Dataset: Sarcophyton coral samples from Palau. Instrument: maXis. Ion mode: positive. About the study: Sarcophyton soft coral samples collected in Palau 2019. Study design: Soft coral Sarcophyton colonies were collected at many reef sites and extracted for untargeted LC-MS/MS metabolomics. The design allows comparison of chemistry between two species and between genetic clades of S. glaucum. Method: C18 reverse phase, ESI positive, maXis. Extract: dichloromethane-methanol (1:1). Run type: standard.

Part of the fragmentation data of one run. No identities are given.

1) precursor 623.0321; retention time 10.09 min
strong (>30%): 477.987 540.005 558.016 623.033
medium (5-30%): 287.937 289.931 329.949 331.943 351.949 373.955 393.964 413.969 415.967 455.984 457.977 475.989 541.007
weak (<5%): 274.918 290.917 349.956 353.947 395.965 478.985

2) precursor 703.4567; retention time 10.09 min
strong (>30%): 703.456
weak (<5%): 83.052 137.029 195.081 196.847 216.901 235.116 237.095 283.211 291.136 293.126 297.125 311.261 319.176 329.150 337.163 341.143 341.196 353.152 365.149 369.191 397.172 398.185 403.133 419.183 425.054 437.199 503.404 532.451 569.364 579.426 700.418 700.468 701.334 701.436 701.576

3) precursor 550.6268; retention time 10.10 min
strong (>30%): 550.627
weak (<5%): 107.938 123.012 128.931 139.011 158.940 163.050 179.050 181.060 193.069 207.007 209.059 215.011 221.099 253.091 263.137 279.103 279.143 291.104 291.145 293.125 296.318 298.334 300.312 307.147 308.141 349.111 366.230 377.264 379.167 381.180 407.198 534.606 548.332 548.366 548.612

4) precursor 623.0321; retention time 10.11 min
strong (>30%): 477.986 540.003 623.032
medium (5-30%): 269.924 331.944 393.965 413.974 415.964 455.982 475.989 541.007 558.015
weak (<5%): 125.964 289.932 329.949 333.945 351.951 373.956 457.978 478.986 559.019 621.448

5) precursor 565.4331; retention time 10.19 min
strong (>30%): 139.058 183.053
medium (5-30%): 96.047 191.049 209.059 251.075 267.254 282.265 283.273 284.283 299.292 310.301 312.311 563.276 563.319 563.384 565.431
weak (<5%): 123.014 140.059 184.056 223.077 235.118 251.113 281.279 295.138 298.133 311.133 311.289 319.176 323.134 335.174 395.194 437.216 562.292 562.360 562.536

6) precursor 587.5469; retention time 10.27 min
strong (>30%): 587.548
weak (<5%): 123.013 125.068 137.033 144.999 146.980 181.059 183.041 190.882 195.075 197.097 239.074 251.117 252.957 263.112 263.170 267.109 283.099 283.149 293.155 295.136 309.120 311.137 339.127 349.191 415.274 437.194 519.261 531.435 558.021 584.288 584.335 585.235 585.298 585.404 585.481

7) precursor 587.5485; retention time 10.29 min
strong (>30%): 587.548
medium (5-30%): 585.486
weak (<5%): 90.943 107.939 123.011 161.074 165.028 179.052 179.081 181.061 190.885 192.055 195.079 197.056 204.040 209.070 221.098 235.114 253.087 253.131 255.101 267.109 287.083 295.142 329.146 335.172 351.174 415.280 421.223 529.391 558.013 584.463 585.279 585.324 585.369 586.041

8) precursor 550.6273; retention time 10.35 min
strong (>30%): 550.627
weak (<5%): 111.050 124.994 179.083 179.156 194.074 197.059 205.066 209.054 217.103 221.055 237.096 238.097 249.092 265.125 277.096 281.093 293.121 295.101 295.138 296.324 298.334 307.141 323.134 333.153 363.177 367.172 395.162 403.200 407.227 417.208 489.227 491.284 547.346 547.416 548.464

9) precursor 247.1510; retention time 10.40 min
strong (>30%): 124.059
medium (5-30%): 91.933 125.064 135.944 136.959 137.947 148.063 191.089 232.850
weak (<5%): 83.027 117.956 122.943

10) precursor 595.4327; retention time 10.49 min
strong (>30%): 317.202 339.183 595.430
medium (5-30%): 109.035 123.053 127.048 147.055 147.091 149.071 159.057 161.073 175.090 189.107 241.143 271.191 281.176 299.188 300.191 310.297 318.202 340.188
weak (<5%): 121.074 135.055 137.031 159.093 161.110 163.089 173.072 176.096 177.106 195.118 235.115 239.128 259.157 341.191 593.328

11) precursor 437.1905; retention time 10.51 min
strong (>30%): 437.188
medium (5-30%): 209.060 267.106 379.199 435.190 435.227 435.268
weak (<5%): 123.014 123.052 164.055 177.064 179.047 179.084 191.047 193.063 205.063 211.078 219.082 223.077 225.056 237.095 249.092 251.112 277.092 279.144 279.179 287.146 291.179 303.114 349.170 375.206 377.156 377.189 381.146 421.208 434.282

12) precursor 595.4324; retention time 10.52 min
strong (>30%): 317.200 339.184 595.431
medium (5-30%): 95.053 109.034 123.052 127.048 149.071 159.091 161.072 161.112 175.090 177.105 189.107 215.127 237.094 241.144 271.192 281.176 299.190 318.204 340.185 593.324
weak (<5%): 133.074 135.054 147.092 173.074 190.111 209.061 223.130 251.115 282.179 293.126 295.136 310.299 341.192

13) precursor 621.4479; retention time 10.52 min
strong (>30%): 189.107 317.200 339.183 540.004 621.448
medium (5-30%): 123.050 127.048 161.074 175.090 209.058 235.116 241.139 281.176 289.930 299.188 300.193 318.204 331.946 340.190 393.965 413.969 415.966 455.981 475.991 477.987 558.014 619.409 619.443
weak (<5%): 109.036 149.072 177.106 195.115 201.110 271.192 282.180 351.947

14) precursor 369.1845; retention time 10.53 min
strong (>30%): 123.013 179.046 181.063 209.061 221.095 223.079 237.093 255.105 367.164 367.203
medium (5-30%): 117.972 163.053 177.066 179.085 197.060 253.118 280.145 284.997 295.148 305.158 309.159 310.160 311.153 367.131

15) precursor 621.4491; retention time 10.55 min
strong (>30%): 317.200 339.184 540.004 621.450
medium (5-30%): 107.055 127.048 149.071 159.093 161.073 175.091 189.107 241.143 271.192 281.176 299.190 318.204 340.188 393.963 413.972 455.986 475.992 477.984 558.013
weak (<5%): 123.052 159.057 161.111 163.088 176.093 177.106 195.120 201.108 300.190 331.942 351.950 415.963 541.006

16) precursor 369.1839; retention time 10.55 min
strong (>30%): 123.015 124.995 179.044 181.061 182.064 183.042 195.078 209.059 223.078 237.098 251.076 295.136 309.126 367.167 367.201
medium (5-30%): 95.018 121.036 137.032 163.049 179.084 181.024 197.059 261.128 309.154 311.131 311.175 366.382

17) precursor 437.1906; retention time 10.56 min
strong (>30%): 437.187
medium (5-30%): 123.014 191.048 209.058 235.113 249.097 267.103 291.108 435.225
weak (<5%): 165.028 177.066 179.052 179.081 180.064 181.060 183.039 184.866 207.079 211.038 221.102 223.118 235.080 237.092 279.150 295.142 303.105 325.145 333.193 351.143 369.150 377.184 379.168 434.217 434.258 434.333 435.156

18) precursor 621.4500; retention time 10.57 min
strong (>30%): 317.199 339.183 477.986 540.005 558.015 621.448
medium (5-30%): 123.053 127.049 161.075 175.089 189.106 207.083 239.126 281.179 289.930 299.191 300.195 318.203 331.945 340.185 351.950 353.944 373.957 391.969 393.965 395.962 413.973 415.965 455.985 475.989 478.991 541.004 619.363 619.445
weak (<5%): 291.925 321.126

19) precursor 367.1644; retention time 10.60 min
strong (>30%): 137.030 179.046 181.062 193.064 209.060 221.094 223.078 231.050 237.092 293.124 307.137 365.118 365.151 365.180 367.160
medium (5-30%): 124.991 138.036 163.048 165.029 177.070 184.866 191.046 197.093 213.096 255.115 261.094 277.131 281.122 291.105 307.103 309.151 311.134 324.348

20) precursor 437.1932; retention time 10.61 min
strong (>30%): 437.189
medium (5-30%): 123.014 177.068 179.084 207.078 209.066 235.115 237.099 251.075 265.089 267.108 293.121 293.156 303.109 307.146 323.135 377.183 435.228 435.272
weak (<5%): 107.935 132.958 181.026 193.063 195.078 204.043 221.063 223.039 223.081 231.084 249.064 265.125 309.158 347.208 349.171 377.225 434.188

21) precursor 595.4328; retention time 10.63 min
strong (>30%): 317.200 339.183 595.430
medium (5-30%): 105.039 109.036 123.013 123.052 127.049 133.075 147.058 147.092 149.071 159.058 161.072 163.088 175.090 177.108 181.065 189.108 217.103 235.116 237.092 241.143 281.174 299.190 318.204 319.201 340.185 341.199
weak (<5%): 132.961 135.051 135.093 183.096 259.156 300.194 311.141

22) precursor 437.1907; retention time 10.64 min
strong (>30%): 437.189
medium (5-30%): 123.014 179.050 193.063 209.061 223.074 251.072 265.087 293.124 349.157 363.163 381.177 434.222 435.191 435.229 435.295 435.321
weak (<5%): 153.028 161.075 177.065 197.059 235.115 237.092 251.110 267.102 281.115 295.137 325.151 335.207 369.193 371.154 377.146 377.197 379.160 379.206 434.287

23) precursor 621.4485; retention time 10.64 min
strong (>30%): 317.199 339.182 540.006 621.447
medium (5-30%): 123.014 123.052 127.048 135.091 149.072 161.072 175.092 189.106 241.140 281.177 299.190 300.191 318.205 340.187 393.964 413.972 415.964 455.986 475.991 477.985 541.007 558.016 619.443
weak (<5%): 171.093 173.075 259.156 271.191 295.137 341.197 351.953 478.986 619.399

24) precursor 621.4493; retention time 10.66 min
strong (>30%): 317.201 339.183 540.005 621.450
medium (5-30%): 123.053 127.047 145.076 161.073 175.090 176.093 189.106 241.140 281.178 299.188 318.205 340.186 393.964 415.966 455.979 475.990 477.984 558.015 619.410
weak (<5%): 95.054 109.035 121.073 135.089 149.072 161.110 163.091 173.076 177.105 195.118 223.129 300.190 319.212

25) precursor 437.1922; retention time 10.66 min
strong (>30%): 437.189
medium (5-30%): 123.015 179.048 193.064 205.065 209.062 223.079 235.117 267.105 293.125 303.107 355.178 377.182 435.185 435.252
weak (<5%): 132.961 179.084 184.868 191.049 195.040 217.041 237.091 249.132 277.161 291.142 297.120 309.157 335.170 347.164 349.167 369.204 375.199 379.155 381.175 434.287 435.302

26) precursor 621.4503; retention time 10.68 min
strong (>30%): 317.201 339.183 477.988 540.003 621.448
medium (5-30%): 109.034 111.053 123.053 127.047 137.033 147.094 149.072 161.075 175.089 189.108 197.115 211.075 223.133 235.112 237.097 299.188 300.190 318.205 331.938 340.189 341.199 351.949 393.964 413.966 415.969 455.981 475.990 541.009 558.016 619.296 619.418

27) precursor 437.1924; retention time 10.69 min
strong (>30%): 437.188
medium (5-30%): 123.013 203.085 209.061 235.113 237.090 267.104 377.150 435.192 435.225
weak (<5%): 169.024 179.082 181.062 183.041 184.866 193.064 204.047 205.068 209.023 221.137 249.093 291.178 295.139 333.204 347.246 349.156 351.202 366.153 369.195 371.148 375.203 377.185 377.223 381.158 393.222 435.276

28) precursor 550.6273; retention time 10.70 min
strong (>30%): 550.627
weak (<5%): 123.012 137.033 149.032 181.061 183.040 197.063 204.041 209.062 223.075 231.048 251.113 267.102 270.229 293.127 295.100 296.320 297.121 298.335 315.183 323.141 349.153 358.942 367.130 391.201 419.199 488.306 491.264 491.315 493.272 547.350 547.386 547.452 548.332 548.397 548.616

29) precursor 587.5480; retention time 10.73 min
strong (>30%): 587.547
medium (5-30%): 585.445
weak (<5%): 82.911 90.943 123.014 137.034 146.977 193.065 197.054 205.029 209.087 216.905 226.935 227.110 251.073 251.119 269.122 271.103 280.114 281.086 293.129 295.138 307.138 329.144 335.211 350.195 353.153 359.145 360.212 370.176 421.218 531.253 584.587 585.279 585.346 585.525

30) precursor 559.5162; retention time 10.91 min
strong (>30%): 559.517
medium (5-30%): 557.500
weak (<5%): 90.945 123.014 137.033 138.036 147.055 158.940 175.013 179.047 181.064 191.012 193.061 195.078 197.059 204.039 211.076 218.057 223.075 226.938 237.092 238.096 251.110 263.109 271.070 313.104 317.130 323.147 335.171 437.185 463.353 499.375 556.251 556.438 557.300 557.432

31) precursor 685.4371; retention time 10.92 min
strong (>30%): 685.436
medium (5-30%): 123.014 181.065
weak (<5%): 90.942 137.030 180.052 183.043 193.066 193.100 197.056 204.042 209.061 223.076 226.934 235.116 237.057 253.126 255.109 261.131 267.103 309.120 311.133 341.150 349.135 351.168 365.187 383.157 437.192 620.525 627.564 683.326 683.446 683.487 683.544 683.584 683.630

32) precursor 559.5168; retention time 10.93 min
strong (>30%): 559.516
medium (5-30%): 557.487
weak (<5%): 80.917 123.012 158.940 164.058 165.031 181.066 184.867 195.077 209.060 223.078 226.937 237.092 249.090 253.091 255.109 261.056 263.115 265.099 289.094 311.136 329.152 333.160 353.152 355.169 391.198 401.164 425.211 431.169 437.181 483.212 493.215 501.278 557.285 557.420

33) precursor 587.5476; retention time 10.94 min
strong (>30%): 587.548
weak (<5%): 121.030 123.012 137.033 158.944 181.062 193.064 197.059 198.062 204.042 219.048 221.098 223.075 226.937 239.072 249.095 253.091 255.111 265.089 283.106 285.111 286.976 293.123 293.170 295.141 325.153 341.151 451.193 487.333 529.285 529.383 584.236 584.506 584.606 585.328 585.478

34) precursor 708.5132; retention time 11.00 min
strong (>30%): 495.264 551.327 552.331 607.391 608.394 663.455 664.459
medium (5-30%): 439.198 496.266 553.335 609.396 665.464 708.509
weak (<5%): 226.931 321.157 437.195 440.199 497.269 666.462

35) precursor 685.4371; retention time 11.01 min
strong (>30%): 685.436

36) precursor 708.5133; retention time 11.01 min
strong (>30%): 495.263 551.327 552.329 607.390 608.394 663.454 664.456
medium (5-30%): 439.199 496.266 553.334 609.400 665.460
weak (<5%): 440.204 497.274 708.511

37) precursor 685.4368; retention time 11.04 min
strong (>30%): 685.437

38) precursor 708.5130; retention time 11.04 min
strong (>30%): 495.263 551.326 552.330 607.391 608.394 663.454 664.457
medium (5-30%): 439.198 440.201 496.266 497.268 553.334 609.396 665.461
weak (<5%): 708.517

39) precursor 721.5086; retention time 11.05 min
strong (>30%): 685.437
medium (5-30%): 495.263 551.326 607.391 663.454 686.441
weak (<5%): 439.199 496.266 552.329 608.396 664.456

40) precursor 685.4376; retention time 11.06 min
strong (>30%): 685.437
